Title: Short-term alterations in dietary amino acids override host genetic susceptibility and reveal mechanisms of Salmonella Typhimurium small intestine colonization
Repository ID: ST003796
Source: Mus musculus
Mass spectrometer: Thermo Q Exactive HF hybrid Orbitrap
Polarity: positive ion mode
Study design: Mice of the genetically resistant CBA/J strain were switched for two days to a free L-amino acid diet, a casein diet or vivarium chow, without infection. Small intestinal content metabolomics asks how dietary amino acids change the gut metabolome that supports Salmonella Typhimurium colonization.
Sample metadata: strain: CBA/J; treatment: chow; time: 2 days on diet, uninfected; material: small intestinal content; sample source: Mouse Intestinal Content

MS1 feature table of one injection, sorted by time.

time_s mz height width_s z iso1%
578 492.1938 6.1e5 5 - -
578 452.1763 5.1e5 4 1 24
579 458.1993 2.9e6 6 1 20
579 146.1289 2.0e6 5 1 10
579 341.1569 9.6e5 4 - -
579 734.8855 8.5e5 5 2 61
579 476.2716 6.5e5 4 1 24
579 274.1397 2.1e6 16 - -
579 390.1618 1.0e6 9 - -
579 381.1880 5.6e5 7 - -
580 365.1819 8.7e5 5 - -
580 386.2146 8.9e5 6 1 18
580 328.1615 7.5e5 6 1 19
581 400.2303 1.2e6 9 - -
581 478.2409 7.1e5 17 - -
581 226.0823 5.6e5 6 - -
581 408.2340 4.7e5 11 1 22
582 224.1758 4.6e5 6 - -
583 257.1244 2.8e6 5 1 13
583 319.1248 1.4e6 7 - -
583 847.8856 6.0e5 5 - -
583 846.8824 1.4e6 4 2 84
583 267.1564 8.9e5 5 - -
583 982.4915 4.6e5 5 - -
584 347.1924 1.4e6 5 1 17
584 497.2830 4.9e5 7 1 23
584 377.1302 8.6e5 6 1 18
585 798.9146 8.6e5 5 2 78
585 925.9548 5.0e5 6 - -
585 331.1975 3.0e6 7 1 17
585 412.7348 1.1e6 6 2 40
585 415.2242 1.1e6 5 2 38
586 285.1325 6.4e5 5 - -
587 358.1607 1.1e6 5 1 14
587 590.2671 9.3e5 5 2 54
587 671.3341 6.2e5 5 2 64
587 505.7565 7.1e5 4 1 16
587 393.7088 5.4e5 4 2 36
588 554.7488 4.7e5 5 2 56
588 735.3284 2.1e6 4 2 71
588 397.2558 1.3e6 6 1 23
588 480.2251 1.2e6 5 2 51
588 855.3843 5.5e5 8 - -
588 324.0859 4.7e5 6 - -
589 243.1089 3.2e6 5 1 12
589 430.2171 1.6e6 5 2 38
589 726.2661 5.8e5 5 1 30
589 213.0983 3.8e6 2 - -
589 344.1816 6.4e5 5 - -
590 520.7961 2.5e6 5 2 52
590 271.1037 5.6e5 5 1 14
590 304.1615 3.2e6 5 1 12
590 342.1406 1.7e6 10 - -
591 303.2027 1.3e6 5 1 16
591 780.4292 6.4e5 6 2 51
591 275.1713 5.5e5 9 - -
592 400.2303 1.1e6 7 1 18
592 285.1194 1.6e6 5 1 13
592 779.9277 7.3e5 6 - -
592 930.9575 6.3e5 5 2 87
592 535.3086 5.2e5 5 - -
592 249.1445 9.1e5 5 - -
593 599.3018 5.7e5 4 2 52
594 455.2612 5.0e5 8 - -
594 367.1724 4.6e5 24 - -
594 267.1088 5.2e5 5 1 15
595 476.7278 9.3e5 6 1 13
595 270.1196 2.1e6 2 - -
595 249.1639 8.4e5 6 - -
595 685.2590 7.9e5 5 - -
595 775.3942 7.0e5 5 1 34
596 509.2775 1.1e6 8 1 18
596 388.2007 5.0e5 5 2 40
596 684.2555 3.0e6 6 - -
596 689.2109 1.0e6 5 1 27
597 314.1458 2.9e6 6 1 13
597 509.7792 6.1e5 8 - -
597 277.1394 6.8e5 5 1 14
597 293.1818 6.4e5 15 - -
598 837.4409 1.3e6 7 1 42
598 700.3495 6.2e5 4 2 56
598 444.2201 6.2e5 7 - -
598 567.7673 6.2e5 4 2 50
598 386.1669 1.9e6 6 1 19
598 372.2241 1.0e6 7 1 18
598 277.1506 7.4e5 5 1 12
598 476.2358 6.7e5 6 2 31
598 558.6299 5.0e5 6 3 109
599 376.1460 1.5e6 6 1 15
599 531.2521 1.4e6 4 - -
599 837.9425 1.2e6 6 - -
599 205.1377 8.8e5 5 - -
600 460.2400 1.1e6 7 1 22
600 535.2930 8.8e5 5 2 60
600 265.1758 3.6e6 13 - -
600 361.1828 3.2e6 5 1 13
600 74.0964 3.1e6 1 - -
600 318.1295 1.3e6 20 - -
600 344.1815 6.3e5 5 1 20
600 337.1716 3.2e6 15 - -
600 343.1234 3.1e6 5 1 13
600 573.3354 2.5e6 5 1 25
600 304.1502 1.3e6 5 - -
600 545.2790 6.2e5 6 1 19
600 707.2213 5.0e5 3 1 25
600 431.7300 4.9e5 7 2 47
600 333.1767 1.8e6 6 1 14
600 365.1053 1.8e6 6 - -
600 386.1860 1.6e6 5 - -
601 163.0601 5.7e5 6 - -
601 266.1791 4.6e5 13 - -
601 243.1088 3.6e6 5 1 9
601 347.1672 7.8e5 5 1 14
602 74.0964 3.0e6 32 - -
602 118.0862 7.8e5 122 - -
602 772.2346 5.4e5 5 - -
602 205.1183 3.8e6 2 - -
602 515.2573 1.4e6 6 - -
602 521.2929 7.0e5 4 1 24
602 404.2138 5.8e5 10 - -
602 195.0864 5.6e5 5 1 10
602 357.1390 4.7e5 5 - -
602 338.1749 4.6e5 15 - -
603 592.8121 5.1e5 7 2 62
603 563.7961 1.9e6 5 2 53
603 156.0769 8.3e5 9 - -
603 541.1739 7.5e5 6 1 23
603 405.1979 5.1e5 6 - -
604 305.1819 8.7e5 6 1 16
605 289.1619 2.3e6 5 1 11
606 518.7805 3.8e6 5 2 49
606 529.2730 1.7e6 7 1 22
606 303.1775 8.4e5 5 1 12
606 390.1982 9.5e5 10 - -
606 710.8567 8.2e5 5 2 77
606 361.2080 5.6e5 7 1 18
606 377.2030 5.1e5 8 - -
607 332.1928 1.2e6 5 1 15
607 621.3223 9.6e5 7 2 68
607 363.1145 7.1e5 5 - -
608 344.1452 9.5e5 5 1 18
608 359.2288 5.2e5 7 - -
609 387.1621 4.8e5 6 - -
609 415.2300 6.1e5 6 - -
609 341.1568 6.1e5 12 - -
609 335.6795 8.4e5 5 2 31
609 690.2144 5.1e5 6 1 27
610 371.1673 5.0e5 10 1 19
610 401.0609 3.3e6 5 1 11
610 805.3893 6.1e5 7 - -
610 689.2110 1.8e6 6 - -
610 528.2051 5.5e5 5 1 22
611 357.1825 1.9e6 5 2 33
611 291.1550 1.6e6 7 1 14
611 372.1514 1.1e6 7 1 16
611 273.1443 6.6e5 7 - -
611 616.3050 5.0e5 5 1 30
611 838.9065 7.4e5 5 2 60
611 300.1303 6.1e5 6 1 15
612 335.0737 1.1e6 5 1 9
612 347.1673 1.0e6 7 1 14
612 458.2378 7.3e5 4 2 51
612 838.4051 9.3e5 5 1 47
612 474.2565 6.3e5 7 - -
612 362.1305 7.7e5 5 1 15
613 224.1758 6.8e5 13 - -
613 314.1346 5.4e5 6 - -
614 501.2667 1.0e6 6 1 22
614 403.2300 1.1e6 4 1 16
615 251.1602 2.5e6 13 - -
616 332.1927 1.5e6 5 1 15
617 328.1251 1.1e6 7 1 16
618 517.2435 9.9e5 5 2 55
618 448.2037 7.7e5 8 1 19
619 447.2197 8.2e5 6 1 17
620 319.1612 2.6e6 8 - -
620 391.1934 1.6e6 5 1 14
620 572.2423 1.3e6 5 - -
620 425.2617 5.5e5 5 1 17
620 418.2044 6.3e5 6 1 15
620 251.1602 2.4e6 6 1 13
621 376.1826 6.0e5 8 1 18
621 291.1662 8.2e5 5 1 14
621 598.2090 4.7e5 13 1 27
621 363.1873 2.7e6 4 1 15
622 389.2142 1.6e6 4 1 18
623 360.1989 1.3e6 3 1 14
623 464.2540 1.1e6 5 2 51
623 412.1938 1.0e6 4 1 18
623 298.1874 9.8e5 4 1 15
623 399.1622 8.0e5 7 1 16
624 318.1772 6.6e5 4 1 16
624 110.0086 3.8e6 1 - -
624 128.0193 1.1e6 1 - -
624 433.2405 5.9e5 4 1 20
624 621.3227 5.0e5 8 1 26
624 112.0062 7.4e5 1 - -
624 689.2111 1.3e6 3 1 27
625 153.0329 2.3e6 2 - -
625 82.5376 7.7e5 2 - -
626 123.0403 1.5e6 2 - -
626 659.3381 7.2e5 7 2 84
626 73.5318 4.8e5 2 - -
627 689.1977 6.2e5 5 1 39
628 358.6750 4.8e5 4 - -
628 123.0403 2.3e6 2 - -
629 130.0168 1.0e6 3 - -
629 94.0453 1.3e6 3 - -
629 132.0142 6.5e5 8 - -
629 549.7677 2.8e6 5 2 52
629 204.9949 5.5e5 2 - -
630 123.0402 2.7e6 1 1 5
630 130.0168 1.2e6 2 - -
630 129.0200 9.9e5 9 - -
630 266.0159 2.4e6 7 1 5
630 94.0453 1.7e6 1 - -
630 146.0298 6.0e5 9 - -
630 309.9742 5.3e5 6 1 32
630 243.9971 1.0e6 7 1 13
630 423.9544 5.8e5 6 - -
630 161.9705 5.5e5 7 1 15
630 384.9520 4.8e5 6 - -
631 82.5375 3.2e6 7 - -
631 82.0143 1.4e6 9 - -
631 73.5317 1.4e6 4 - -
631 596.2393 6.4e5 6 1 29
631 115.0043 5.4e5 8 - -
631 83.5363 4.8e5 5 - -
631 114.0035 3.8e6 9 1 3
631 267.0130 3.2e6 7 1 9
631 224.9897 1.6e6 7 1 11
631 378.9956 7.1e5 5 - -
631 109.0246 6.2e5 6 - -
631 170.0466 5.6e5 8 - -
631 241.9995 3.6e6 7 1 24
631 337.9690 2.1e6 6 1 35
631 182.9624 8.5e5 6 - -
631 355.9796 6.6e5 6 - -
631 268.9477 4.7e5 6 - -
631 316.9773 2.0e6 6 1 24
631 192.0618 7.2e5 9 1 10
631 296.9426 5.2e5 5 1 28
632 123.0402 2.9e6 2 1 14
632 94.0453 1.9e6 4 - -
632 347.1671 1.4e6 6 - -
632 616.7726 9.7e5 6 2 58
632 283.0260 6.5e5 6 - -
632 206.9921 5.8e5 6 - -
632 522.2027 2.6e6 11 1 20
632 221.0077 9.1e5 7 - -
632 204.9949 7.6e5 4 - -
632 156.0309 7.5e5 9 1 11
632 244.0236 6.8e5 7 1 15
632 319.1610 8.9e5 7 1 16
632 203.9980 6.2e5 7 - -
633 331.1348 6.4e5 12 - -
635 123.0403 1.4e6 3 - -
635 492.2304 1.3e6 5 2 48
636 488.1973 4.6e5 6 1 21
638 612.8199 6.4e5 5 1 25
639 679.2886 6.4e5 4 1 13
640 218.1864 9.5e5 7 1 11
640 377.1778 1.3e6 6 1 14
640 291.1549 6.4e5 7 1 15
640 349.1716 1.3e6 5 1 12
640 678.7864 1.0e6 5 1 22
640 686.3546 6.3e5 7 1 9
641 293.1355 1.4e6 6 1 12
641 846.3080 1.2e6 5 1 35
642 685.3518 2.2e6 7 2 72
642 353.2182 1.7e6 6 - -
642 762.3888 1.6e6 7 2 84
644 383.2287 3.7e6 9 1 21
644 473.7043 8.4e5 5 2 37
644 390.1983 1.3e6 6 1 17
644 410.2131 9.1e5 11 1 21
646 339.6695 9.4e5 6 2 36
646 434.2133 8.4e5 6 1 20
646 312.1777 5.7e5 6 - -
646 678.3317 9.0e5 7 - -
646 74.0964 2.8e6 11 - -
646 325.1604 5.9e5 6 - -
646 214.6401 5.1e5 7 - -
646 162.0762 4.8e5 142 - -
647 329.2182 3.6e6 6 1 16
647 438.2081 1.4e6 16 1 20
647 337.1716 8.1e5 14 - -
647 393.7200 5.7e5 4 2 32
648 357.2243 2.8e6 5 - -
648 76.0266 2.1e6 1 - -
648 163.0600 9.3e5 2 - -
648 369.2131 5.2e5 5 1 20
648 118.0862 8.0e5 54 - -
648 286.1396 6.3e5 6 - -
649 127.0389 7.9e5 2 - -
649 303.2025 7.1e5 3 - -
649 358.2275 4.7e5 4 - -
649 74.0964 2.6e6 4 - -
649 163.0600 1.7e6 1 1 9
649 755.3805 5.4e5 6 2 78
650 462.2381 2.8e6 6 2 42
650 318.1295 4.6e5 18 - -
650 488.1690 1.3e6 6 1 27
650 559.7886 8.7e5 6 1 21
650 679.7445 5.0e5 6 - -
650 688.8105 4.6e5 6 - -
650 127.0389 1.1e6 5 1 10
650 342.1393 7.1e5 7 1 22
650 385.1463 4.6e5 5 - -
651 97.0286 3.0e6 6 - -
651 171.0614 1.5e6 6 - -
651 145.0496 1.3e6 5 - -
651 504.1922 9.2e5 6 - -
651 76.2495 5.6e5 6 - -
651 109.0283 4.9e5 3 - -
651 85.0288 3.0e6 1 1 7
651 163.0601 1.9e6 2 - -
651 171.0637 7.6e5 6 2 16
651 261.1921 5.7e5 11 - -
651 667.2291 2.4e6 6 - -
651 76.1381 2.2e6 3 - -
651 649.2180 7.1e5 5 1 30
651 711.2665 4.7e5 6 - -
652 76.1385 2.0e6 1 - -
652 688.2650 5.8e5 5 - -
652 76.0275 1.7e6 1 - -
652 343.1233 9.0e5 6 - -
652 204.0867 6.9e5 6 - -
652 689.2109 2.8e6 11 1 28
652 668.2326 6.4e5 7 - -
652 175.1190 6.4e5 17 - -
652 861.9063 5.8e5 6 - -
653 494.2644 2.1e6 4 2 48
653 797.9070 7.3e5 7 2 84
653 479.2718 1.5e6 4 2 50
653 846.3080 1.2e6 7 1 34
653 163.0601 1.4e6 2 - -
653 494.2460 4.7e5 8 - -
654 146.1652 3.1e6 2 - -
654 499.2245 4.8e5 7 1 24
654 512.2995 4.6e5 5 - -
654 284.1716 2.7e6 5 1 15
654 427.2287 6.9e5 6 - -
654 74.0964 2.5e6 2 - -
655 216.6446 6.4e5 4 - -
655 275.2077 5.2e5 7 - -
655 511.7978 7.9e5 6 1 19
655 432.2816 5.9e5 5 1 23
656 376.1826 1.1e6 6 1 15
656 424.1924 9.2e5 7 1 22
656 347.2288 6.7e5 7 - -
656 391.7295 2.6e6 6 2 35
656 453.2191 7.1e5 4 1 20
657 204.1708 1.3e6 4 1 11
657 129.1386 5.0e5 15 1 8
657 437.2243 2.2e6 8 - -
657 312.1778 9.8e5 6 1 14
657 623.8180 1.1e6 6 2 61
658 494.8118 6.9e5 2 - -
658 74.0964 2.7e6 2 - -
660 394.1835 9.4e5 6 1 17
661 74.0964 2.6e6 6 - -
663 396.1979 1.4e6 11 1 16
663 481.2142 8.8e5 19 - -
663 567.7803 2.0e6 5 2 49
663 819.4108 1.2e6 8 - -
663 399.1989 5.2e5 7 - -
664 819.9122 1.1e6 8 - -
664 599.7762 7.3e5 4 2 59
664 820.4135 5.0e5 11 - -
664 392.1727 4.8e5 5 2 35
665 385.2196 1.1e6 6 1 19
666 413.2135 4.9e5 9 1 18
667 568.2715 6.2e5 10 1 27
667 437.7046 9.0e5 6 - -
668 423.2087 1.1e6 9 1 17
669 74.0964 2.6e6 3 - -
669 883.4401 1.4e6 10 2 91
671 275.2080 9.9e5 6 - -
671 408.1628 7.3e5 5 1 18
671 527.1586 7.2e5 5 1 20
672 522.2033 1.2e6 5 1 20
672 74.0964 2.4e6 1 - -
672 125.9863 1.2e6 9 - -
673 492.7591 6.4e5 5 2 46
673 471.2187 2.0e6 16 1 20
673 412.2303 9.7e5 4 1 17
673 125.9863 3.0e6 1 - -
674 388.8876 9.6e5 5 3 59
674 583.3292 3.7e6 5 1 8
674 167.0129 2.2e6 2 - -
674 1013.3165 4.7e5 4 1 39
674 258.1562 4.8e5 6 2 23
675 74.0964 2.5e6 3 - -
675 143.9969 1.1e6 2 - -
675 84.9601 3.2e6 2 - -
675 1008.3610 8.0e5 6 - -
676 74.0964 2.6e6 4 - -
676 185.0235 5.7e5 8 1 8
677 143.9969 1.4e6 2 1 4
